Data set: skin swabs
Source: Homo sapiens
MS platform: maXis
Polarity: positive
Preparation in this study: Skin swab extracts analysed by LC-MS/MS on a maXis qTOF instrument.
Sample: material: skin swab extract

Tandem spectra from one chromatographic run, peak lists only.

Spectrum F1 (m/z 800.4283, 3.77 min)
133.089(107)  168.972(41)  177.111(110)  193.049(525)  194.055(79)  195.054(50)  212.119(52)  237.076(316)  238.082(89)  259.062(54)  281.103(109)  283.106(44)  325.123(52)  351.146(65)  360.228(63)  369.158(71)  394.083(84)  505.694(46)  511.227(55)  589.268(42)  652.901(57)  681.985(49)  700.786(42)  750.173(55)  764.210(49)  765.367(56)  776.623(95)  783.397(80)  783.820(50)  787.034(90)  792.804(42)  796.798(68)  797.317(42)  798.414(63)  798.502(45)  800.425(999)

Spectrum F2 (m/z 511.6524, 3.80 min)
89.062(738)  103.041(129)  117.089(176)  124.083(615)  133.086(999)  134.086(214)  146.096(178)  151.066(205)  159.100(205)  164.921(154)  177.111(482)  179.125(120)  190.120(127)  215.127(279)  221.138(172)  230.152(149)  259.154(136)  260.085(152)  265.167(247)  311.867(136)  319.272(114)  349.114(116)  354.240(241)  374.768(116)  390.253(140)  419.227(132)  451.183(145)  464.694(149)  466.987(132)  467.307(109)  472.001(118)  474.286(109)  481.282(105)  497.315(130)  503.311(140)  508.227(109)

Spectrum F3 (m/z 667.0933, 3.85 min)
96.087(68)  131.081(61)  136.075(79)  139.088(59)  177.116(69)  228.114(50)  234.010(62)  236.178(72)  267.933(73)  281.143(116)  291.066(54)  292.077(58)  311.952(52)  330.839(72)  336.970(56)  351.955(73)  352.940(52)  406.292(68)  434.673(66)  455.979(61)  462.275(54)  463.988(79)  474.316(60)  520.875(47)  533.116(63)  540.010(84)  542.027(77)  548.962(49)  558.604(84)  613.325(120)  620.136(91)  622.029(999)  624.033(58)  634.316(60)  652.708(65)  660.855(63)

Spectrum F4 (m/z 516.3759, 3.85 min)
89.060(175)  103.078(129)  131.069(121)  147.101(237)  161.115(209)  162.112(90)  177.112(107)  205.144(174)  225.159(113)  231.004(99)  233.080(115)  233.177(102)  238.086(106)  240.167(110)  242.055(145)  245.138(96)  249.181(122)  251.145(132)  273.072(74)  277.222(102)  311.122(127)  311.187(70)  330.218(93)  335.245(77)  335.853(102)  365.260(78)  390.729(100)  395.194(70)  459.203(128)  469.150(135)  475.262(95)  497.248(72)  499.342(198)  500.362(83)  514.345(82)  516.378(999)

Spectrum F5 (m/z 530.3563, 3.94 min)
87.049(145)  101.059(134)  131.065(105)  157.078(169)  169.121(110)  177.112(117)  189.044(70)  190.128(249)  191.125(170)  205.145(128)  209.081(92)  215.198(117)  228.118(149)  233.147(185)  247.161(99)  249.171(134)  273.054(192)  291.183(187)  293.123(167)  313.160(114)  325.155(101)  328.163(169)  339.231(79)  346.800(103)  415.163(106)  432.959(90)  459.268(126)  469.261(196)  488.293(128)  513.337(231)  514.319(152)  522.645(81)  527.217(70)  528.248(101)  528.358(149)  530.349(999)

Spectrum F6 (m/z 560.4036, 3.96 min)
89.060(217)  103.079(219)  148.106(177)  155.069(127)  161.112(99)  191.124(110)  205.148(99)  218.101(179)  236.160(162)  250.173(105)  259.175(129)  293.104(97)  296.037(94)  302.228(124)  307.213(155)  311.199(109)  337.199(127)  352.250(102)  361.074(97)  378.453(194)  397.996(124)  409.284(132)  431.172(104)  455.308(139)  464.350(129)  481.249(197)  496.107(95)  497.213(122)  520.181(109)  520.992(109)  539.165(189)  543.363(122)  543.394(175)  544.379(145)  558.383(464)  560.397(999)

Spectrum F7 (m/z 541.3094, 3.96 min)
103.086(95)  110.036(120)  124.081(83)  147.115(102)  159.102(89)  177.112(109)  179.047(121)  189.108(83)  193.050(999)  194.054(277)  210.123(149)  221.132(85)  237.077(444)  249.174(77)  267.091(90)  270.048(131)  299.203(70)  321.219(89)  325.135(91)  348.686(117)  369.709(83)  374.289(69)  375.201(103)  406.243(87)  407.209(88)  413.937(87)  435.269(98)  435.746(82)  499.001(90)  507.366(73)  510.005(69)  521.501(96)  530.856(79)  535.276(74)  535.764(72)  539.772(89)

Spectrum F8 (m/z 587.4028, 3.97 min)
83.024(287)  103.073(245)  133.089(462)  147.106(567)  161.116(305)  205.141(999)  207.101(477)  214.178(202)  219.120(302)  249.178(619)  271.189(208)  279.161(205)  297.089(223)  300.179(160)  304.078(257)  330.214(199)  337.216(124)  347.075(232)  351.242(371)  376.200(223)  379.267(199)  385.024(290)  425.945(253)  446.400(220)  459.063(115)  461.055(124)  485.297(208)  495.230(136)  496.345(172)  513.738(269)  529.345(232)  534.705(133)  541.206(205)  543.394(205)  548.897(160)

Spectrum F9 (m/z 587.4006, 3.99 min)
117.094(549)  129.081(465)  147.112(355)  157.082(390)  161.118(325)  175.090(375)  193.045(395)  205.104(320)  206.142(370)  218.097(529)  237.073(360)  238.088(595)  243.020(305)  259.083(300)  288.136(529)  295.171(330)  296.719(559)  301.122(420)  302.188(430)  314.905(310)  321.230(420)  325.106(415)  351.244(360)  368.223(320)  383.248(370)  394.966(365)  406.327(350)  420.172(305)  453.318(360)  475.246(320)  501.894(315)  526.150(365)  552.297(350)  569.814(365)  576.802(345)  587.397(999)

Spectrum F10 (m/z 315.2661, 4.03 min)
103.071(368)  127.146(400)  171.071(210)  175.116(360)  197.152(235)  198.115(228)  212.205(999)  212.772(93)  215.139(243)  272.876(207)  273.146(171)  298.287(278)

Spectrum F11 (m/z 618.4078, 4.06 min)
89.064(152)  101.064(252)  133.085(419)  161.088(192)  179.001(142)  186.965(154)  193.048(444)  194.051(294)  225.929(175)  229.952(136)  237.078(505)  247.140(138)  257.759(177)  269.938(156)  277.169(204)  307.045(167)  311.946(163)  317.107(138)  318.177(202)  321.228(142)  347.696(156)  389.085(140)  393.153(152)  413.130(150)  437.155(181)  456.015(146)  457.976(136)  475.991(171)  485.306(163)  539.999(298)  540.116(161)  591.289(159)  599.309(152)  601.385(196)  616.393(202)  618.403(999)

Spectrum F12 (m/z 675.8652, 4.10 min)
87.046(258)  131.076(282)  155.098(339)  188.103(473)  193.037(550)  193.050(818)  237.071(999)  238.082(221)  245.165(255)  249.041(194)  255.041(188)  259.088(178)  262.108(288)  275.010(184)  284.984(238)  285.185(332)  287.142(184)  359.185(231)  361.194(241)  369.692(315)  391.210(191)  406.817(298)  468.235(268)  494.271(188)  525.289(181)  576.985(171)  601.082(205)  634.770(268)  650.572(416)  654.168(208)  664.867(292)  665.865(248)  667.359(459)  673.389(355)  673.897(593)  675.875(292)

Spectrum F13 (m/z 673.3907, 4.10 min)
90.062(343)  133.086(160)  177.114(220)  193.052(789)  194.055(186)  201.131(236)  237.077(999)  238.074(180)  249.968(120)  271.176(380)  279.182(496)  281.099(233)  299.025(186)  326.126(316)  349.186(173)  375.176(236)  402.984(130)  435.730(310)  464.247(253)  476.843(220)  482.988(266)  508.272(127)  525.703(196)  552.304(220)  565.295(280)  579.041(316)  602.014(283)  604.082(450)  614.170(123)  654.434(163)  658.405(170)  667.372(330)  670.601(233)  671.388(113)  671.866(290)

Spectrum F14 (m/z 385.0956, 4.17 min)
145.126(154)  161.135(223)  172.132(157)  204.138(284)  211.101(208)  211.143(202)  217.125(296)  231.138(208)  235.166(184)  245.189(187)  257.157(181)  270.960(54)  303.198(293)  309.006(317)  319.214(263)  321.220(190)  323.152(193)  323.192(121)  341.053(241)  343.927(169)  347.186(190)  349.203(912)  357.967(54)  361.261(157)  366.225(305)  367.268(205)  368.176(193)  368.224(172)  369.233(157)  383.183(257)  385.094(999)

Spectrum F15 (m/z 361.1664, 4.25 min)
117.053(307)  139.046(372)  143.010(261)  161.079(261)  181.083(214)  183.175(199)  185.011(264)  187.971(214)  192.978(341)  193.046(233)  195.078(273)  201.154(394)  228.041(174)  228.175(295)  234.003(208)  238.962(298)  239.224(174)  242.005(168)  271.133(223)  273.232(295)  274.226(211)  277.189(363)  299.142(183)  301.075(217)  301.217(422)  302.231(230)  318.071(199)  319.084(440)  319.228(692)  320.217(360)  324.195(310)  339.079(205)  341.210(450)  342.227(289)  359.215(999)  359.275(199)

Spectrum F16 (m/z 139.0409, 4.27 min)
84.938(242)  95.049(599)  121.029(274)  121.065(293)  139.040(999)

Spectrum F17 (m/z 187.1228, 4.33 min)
145.106(191)  152.837(51)  153.094(295)  162.943(194)  164.903(185)  170.127(199)  174.985(143)  178.973(185)  179.062(95)  181.953(480)  187.120(999)

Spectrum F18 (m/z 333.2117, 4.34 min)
142.935(116)  171.086(129)  172.087(150)  181.068(111)  184.169(274)  185.027(310)  185.095(739)  197.133(108)  201.165(152)  203.107(343)  204.110(165)  225.159(225)  229.109(150)  229.149(253)  231.135(132)  243.209(142)  251.179(134)  255.142(168)  255.190(235)  269.149(145)  269.190(356)  270.898(232)  274.150(160)  274.868(150)  287.199(132)  289.207(204)  291.244(155)  297.179(152)  305.223(119)  313.178(302)  314.180(227)  315.185(444)  316.151(274)  317.044(114)  331.182(573)  333.207(999)

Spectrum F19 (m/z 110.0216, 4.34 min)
82.995(254)  87.003(248)  99.948(167)  110.021(999)

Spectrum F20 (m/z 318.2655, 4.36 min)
76.043(40)  106.965(130)  131.088(183)  159.123(151)  191.992(222)  192.154(109)  196.122(96)  199.169(745)  201.173(151)  202.050(153)  204.984(64)  211.985(115)  217.118(190)  231.161(151)  232.107(40)  271.211(115)  272.204(228)  273.239(183)  274.222(124)  283.172(298)  288.191(104)  290.226(147)  298.273(175)  316.287(149)  318.268(999)

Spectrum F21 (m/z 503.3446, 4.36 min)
133.092(123)  150.026(70)  193.048(62)  199.246(86)  217.164(60)  221.136(124)  228.122(132)  237.087(60)  252.143(57)  262.107(61)  267.163(68)  273.032(75)  276.183(55)  282.189(52)  283.181(83)  295.081(59)  296.161(87)  298.169(66)  313.175(164)  318.804(65)  326.221(52)  329.139(72)  351.230(56)  373.292(65)  401.787(62)  403.295(70)  408.194(61)  419.265(67)  450.307(81)  467.159(60)  467.312(53)  473.025(53)  480.076(70)  488.235(84)  500.313(93)  503.339(999)

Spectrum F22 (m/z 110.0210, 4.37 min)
99.013(580)  110.018(999)

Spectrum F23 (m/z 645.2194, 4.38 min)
89.078(94)  117.085(104)  131.067(77)  133.085(93)  171.097(88)  177.114(71)  193.047(140)  215.032(86)  221.137(70)  223.168(47)  237.078(114)  257.040(54)  266.997(74)  293.201(59)  307.110(51)  322.082(65)  333.154(51)  369.078(49)  369.221(64)  385.078(71)  387.100(92)  417.370(54)  419.209(63)  426.237(53)  449.185(100)  472.211(51)  517.275(65)  557.138(56)  570.226(63)  579.305(58)  592.268(82)  599.663(69)  636.401(60)  641.314(83)  643.151(80)  645.213(999)

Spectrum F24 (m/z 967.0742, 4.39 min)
136.074(39)  283.157(57)  315.144(45)  321.929(45)  331.125(39)  341.947(52)  345.147(48)  362.872(36)  369.946(34)  371.168(32)  428.916(36)  473.962(35)  516.152(33)  537.005(33)  565.984(37)  566.984(36)  597.030(31)  606.352(32)  619.779(38)  630.964(37)  677.984(67)  678.031(70)  732.957(36)  751.903(32)  809.951(58)  902.010(34)  922.007(999)  922.994(133)  923.039(212)  923.985(67)  931.714(41)  947.494(57)  948.230(85)  950.132(41)  960.198(81)  964.582(35)

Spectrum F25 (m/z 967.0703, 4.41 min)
219.110(76)  229.924(50)  307.198(58)  321.928(62)  341.931(110)  343.930(48)  345.199(42)  359.181(41)  371.144(42)  407.108(71)  420.222(65)  422.240(53)  451.992(44)  504.880(47)  549.346(67)  550.174(44)  565.954(73)  566.931(49)  589.235(50)  595.300(43)  595.783(62)  635.278(48)  646.024(72)  668.406(50)  677.972(83)  680.022(54)  783.419(42)  789.981(142)  858.147(44)  902.822(44)  922.008(999)  922.598(48)  923.002(331)  924.028(75)  964.618(47)  965.515(62)

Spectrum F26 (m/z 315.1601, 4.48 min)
108.848(50)  123.117(183)  133.067(273)  147.119(183)  149.097(191)  157.105(143)  161.109(154)  187.071(204)  187.099(204)  189.173(199)  197.133(464)  199.164(154)  200.996(40)  201.836(53)  207.108(183)  211.149(517)  213.091(334)  223.152(180)  228.972(175)  233.117(132)  251.174(297)  251.277(50)  253.196(660)  254.208(225)  255.222(241)  261.213(127)  266.152(178)  271.207(530)  287.212(119)  289.216(95)  297.173(125)  298.157(207)  299.199(999)  300.140(172)

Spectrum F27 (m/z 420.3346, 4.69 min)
94.077(90)  101.063(242)  133.094(212)  146.084(150)  147.079(145)  164.073(92)  172.122(204)  175.145(194)  178.995(172)  189.003(217)  206.135(254)  249.219(127)  249.935(135)  250.178(137)  252.142(120)  259.156(137)  261.223(162)  270.237(192)  299.205(177)  326.015(204)  330.305(197)  331.227(252)  339.157(112)  359.221(184)  359.784(130)  360.212(140)  367.209(237)  373.327(182)  381.205(140)  400.075(172)  400.246(130)  400.490(45)  402.198(187)  418.254(254)  420.337(999)

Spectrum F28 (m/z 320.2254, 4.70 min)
134.107(256)  156.094(299)  161.137(260)  167.106(46)  174.140(540)  179.003(224)  189.121(39)  198.140(206)  213.961(217)  215.182(288)  226.174(213)  230.157(188)  234.200(270)  243.159(92)  244.182(231)  244.219(291)  255.233(252)  260.012(224)  271.206(185)  272.208(178)  273.220(320)  274.218(171)  279.189(999)  286.180(178)  301.179(302)  318.227(171)  320.230(356)

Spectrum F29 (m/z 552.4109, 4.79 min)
99.046(55)  101.056(44)  110.038(57)  115.957(36)  117.053(40)  178.113(61)  221.130(50)  223.066(37)  228.121(999)  229.121(133)  231.038(38)  233.077(55)  235.151(38)  256.234(38)  261.128(46)  269.162(34)  273.136(35)  281.054(48)  284.200(38)  295.700(51)  305.127(38)  315.727(55)  329.105(61)  338.222(34)  345.160(40)  345.203(118)  346.208(68)  436.203(35)  451.240(57)  504.301(39)  523.830(42)  537.337(44)  538.489(38)  546.851(58)  549.353(35)  552.412(71)

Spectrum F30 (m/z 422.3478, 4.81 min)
103.040(166)  144.085(32)  146.116(79)  176.125(112)  183.120(162)  191.127(121)  199.093(104)  203.103(38)  228.025(144)  231.192(157)  233.168(79)  249.166(130)  256.262(133)  286.089(85)  293.194(63)  295.197(104)  300.197(54)  307.212(196)  315.122(130)  319.230(148)  330.294(250)  342.300(99)  355.199(59)  385.074(56)  404.125(113)  420.255(140)  420.334(128)  420.372(272)  422.348(999)

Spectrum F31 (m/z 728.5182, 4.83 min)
133.090(104)  147.056(79)  156.108(71)  193.048(147)  201.116(68)  206.062(99)  221.137(64)  254.143(67)  270.246(78)  272.264(59)  277.176(55)  318.009(65)  322.176(75)  351.139(78)  352.226(63)  359.195(83)  361.210(55)  389.192(112)  397.240(73)  429.117(60)  441.114(59)  460.738(74)  474.760(59)  491.172(67)  512.222(72)  514.320(83)  515.330(59)  517.007(86)  560.328(62)  567.254(55)  567.636(66)  639.358(62)  661.082(71)  725.454(156)  726.463(65)  728.515(999)

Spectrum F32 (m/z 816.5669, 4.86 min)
117.094(170)  162.026(206)  175.098(256)  177.106(188)  181.040(196)  193.060(274)  220.153(240)  237.076(326)  239.170(216)  289.227(263)  302.133(248)  348.205(206)  350.985(180)  379.200(167)  398.241(232)  450.108(227)  462.231(211)  467.195(219)  479.240(248)  494.755(297)  519.246(211)  522.987(245)  537.166(196)  545.069(193)  558.330(190)  574.795(261)  602.380(292)  649.369(290)  651.237(167)  727.399(258)  747.119(211)  749.960(183)  813.421(266)  813.508(219)  814.696(224)  816.567(999)

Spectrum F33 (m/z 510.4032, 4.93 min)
80.992(81)  101.062(107)  129.089(78)  147.101(195)  170.064(137)  189.128(99)  192.131(137)  193.051(104)  206.055(248)  229.200(123)  235.085(78)  239.169(74)  242.248(151)  243.172(108)  256.270(123)  280.174(114)  314.282(140)  329.250(81)  340.209(136)  345.137(73)  385.083(86)  386.314(107)  400.716(169)  405.131(80)  437.240(100)  448.371(117)  453.230(122)  455.751(102)  462.334(85)  473.151(106)  473.269(93)  495.699(95)  507.279(123)  508.378(199)  508.742(136)  510.400(999)

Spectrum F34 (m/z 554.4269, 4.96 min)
89.063(237)  129.086(286)  130.092(296)  131.078(207)  133.086(358)  193.048(395)  210.118(254)  222.174(160)  228.120(234)  252.227(227)  295.189(183)  303.079(173)  304.683(217)  315.175(163)  330.295(183)  348.142(227)  355.144(163)  361.260(197)  371.230(264)  372.153(195)  372.221(200)  373.224(200)  386.214(165)  429.129(160)  435.273(261)  439.330(160)  490.219(242)  506.784(261)  513.014(180)  515.001(187)  517.245(160)  536.385(242)  551.287(225)  551.378(192)  551.633(205)  554.423(999)

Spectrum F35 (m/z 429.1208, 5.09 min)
103.078(62)  125.133(85)  193.051(202)  195.049(49)  200.108(44)  225.052(44)  236.200(27)  237.080(43)  286.138(67)  295.031(35)  297.029(46)  297.053(43)  301.173(28)  313.039(41)  314.075(57)  329.207(34)  340.087(42)  341.067(211)  359.060(29)  377.284(24)  384.840(20)  385.047(28)  385.096(424)  386.066(44)  386.088(57)  389.194(36)  403.107(58)  406.241(24)  408.132(28)  409.742(26)  411.275(63)  411.305(24)  429.119(999)

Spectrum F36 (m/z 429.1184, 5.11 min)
133.088(191)  133.128(104)  147.101(209)  181.123(188)  183.063(151)  194.052(243)  228.123(350)  237.077(162)  331.224(188)  339.099(55)  341.060(209)  342.057(243)  347.351(197)  348.982(197)  367.145(180)  369.308(261)  371.183(162)  375.061(162)  388.135(223)  390.002(197)  393.199(180)  411.360(237)  413.281(243)  429.122(999)

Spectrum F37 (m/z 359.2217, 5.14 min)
182.131(272)  209.119(170)  225.106(310)  226.170(248)  234.008(189)  239.775(51)  241.154(113)  244.105(108)  253.226(310)  258.202(127)  260.868(110)  277.087(137)  316.265(137)  327.293(154)  339.196(140)  357.202(999)  359.225(746)

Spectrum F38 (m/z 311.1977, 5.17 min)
98.983(331)  99.114(125)  113.130(103)  121.029(157)  127.147(135)  134.107(168)  142.938(135)  143.009(999)  143.088(109)  173.140(154)  179.100(121)  184.207(98)  211.239(97)  223.105(112)  266.173(124)  291.191(36)  293.139(68)  293.212(73)  294.308(106)

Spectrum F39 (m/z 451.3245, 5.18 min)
141.125(132)  196.002(164)  198.936(71)  221.077(91)  239.146(74)  242.130(104)  254.209(82)  255.154(127)  261.127(122)  261.937(67)  268.264(999)  269.263(166)  270.260(71)  283.178(71)  304.123(95)  307.170(121)  316.215(86)  327.207(75)  331.176(104)  338.008(71)  349.161(74)  349.215(104)  360.127(112)  371.216(83)  372.221(87)  395.177(77)  399.982(80)  404.313(91)  413.202(80)  413.261(78)  414.840(149)  423.149(61)  428.151(79)  431.292(84)  439.296(64)  443.169(79)

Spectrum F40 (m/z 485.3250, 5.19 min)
101.078(482)  107.072(402)  123.116(327)  143.108(292)  161.123(340)  173.135(371)  181.063(265)  191.118(331)  196.073(265)  219.148(292)  227.217(296)  228.128(305)  242.903(314)  267.179(300)  270.201(318)  271.206(424)  273.179(256)  281.196(292)  325.116(305)  339.200(318)  350.214(327)  353.111(256)  357.195(460)  365.281(327)  372.219(389)  419.309(283)  441.287(371)  447.249(300)  465.351(460)  469.256(380)  469.418(367)  471.237(287)  481.267(296)  483.300(261)  483.796(362)  485.326(999)
